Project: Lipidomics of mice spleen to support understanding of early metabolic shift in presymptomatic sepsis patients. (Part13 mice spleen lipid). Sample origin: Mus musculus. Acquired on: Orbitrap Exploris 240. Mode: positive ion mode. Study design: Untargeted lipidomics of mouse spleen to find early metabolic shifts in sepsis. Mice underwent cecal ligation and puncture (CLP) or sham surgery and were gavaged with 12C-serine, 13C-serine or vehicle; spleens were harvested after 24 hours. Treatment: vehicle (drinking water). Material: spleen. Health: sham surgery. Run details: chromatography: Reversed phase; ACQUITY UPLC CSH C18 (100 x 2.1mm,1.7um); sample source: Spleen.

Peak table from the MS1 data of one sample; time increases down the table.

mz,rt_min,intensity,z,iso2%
936.896,17.22,4.4e5,1,22
885.789,17.22,3.0e5,1,18
1279.181,17.41,3.6e5,1,53
908.864,17.45,3.6e5,1,30
964.926,17.45,2.7e5,1,28
913.820,17.46,2.1e5,1,-
1097.015,17.48,3.5e5,1,43
1127.062,17.53,2.8e5,1,40
1195.125,17.79,1.3e6,1,45
1216.054,17.79,2.6e5,1,53
1263.187,18.02,2.6e6,1,49
1284.117,18.02,4.6e5,1,56
473.377,18.02,2.6e5,1,-
1331.250,18.23,6.9e5,1,62
371.240,19.30,4.2e5,-,-
228.105,19.60,7.7e5,-,-
721.579,20.80,3.9e5,-,-
216.923,20.97,3.2e5,-,-
360.363,20.98,1.4e6,1,3
388.394,20.99,2.6e6,1,4
304.300,20.99,3.6e5,1,-
488.301,21.00,7.3e5,1,-
295.957,21.00,5.5e5,1,-
810.601,21.00,5.0e5,1,-
415.212,21.00,3.6e5,-,-
759.572,21.00,3.5e5,-,-
217.105,21.00,3.0e5,-,-
226.951,21.02,1.4e6,1,-
430.914,21.02,6.5e5,1,-
272.944,21.02,4.8e5,1,14
279.179,21.02,2.2e5,-,-
362.926,21.03,4.5e5,-,-
498.901,21.03,3.5e5,-,-
566.889,21.03,3.4e5,-,-
395.411,21.03,3.1e5,1,-
242.925,21.03,2.8e5,-,-
408.919,21.03,2.7e5,1,15
634.876,21.03,2.5e5,-,-
304.895,21.03,2.3e5,-,-
288.922,21.04,8.2e5,1,-
424.897,21.04,3.1e5,-,-
492.884,21.04,2.2e5,-,-
220.935,21.05,2.1e5,-,-
379.014,21.14,3.1e5,-,-
379.014,21.30,2.1e5,-,-
415.212,21.75,1.2e6,-,-
488.301,21.75,7.2e5,-,-
283.175,21.75,6.3e5,1,-
388.394,21.75,5.8e5,1,-
388.254,21.75,5.5e5,1,-
432.281,21.75,4.9e5,1,-
344.228,21.75,4.9e5,1,-
239.149,21.75,4.9e5,1,-
736.543,21.75,4.0e5,-,-
476.307,21.75,3.8e5,1,-
360.363,21.75,3.7e5,1,-
327.201,21.75,3.4e5,-,-
520.333,21.75,3.2e5,-,-
201.008,21.75,3.1e5,-,-
300.201,21.75,2.8e5,-,-
564.360,21.75,2.5e5,-,-
663.455,21.75,2.5e5,-,-
680.481,21.75,2.4e5,-,-
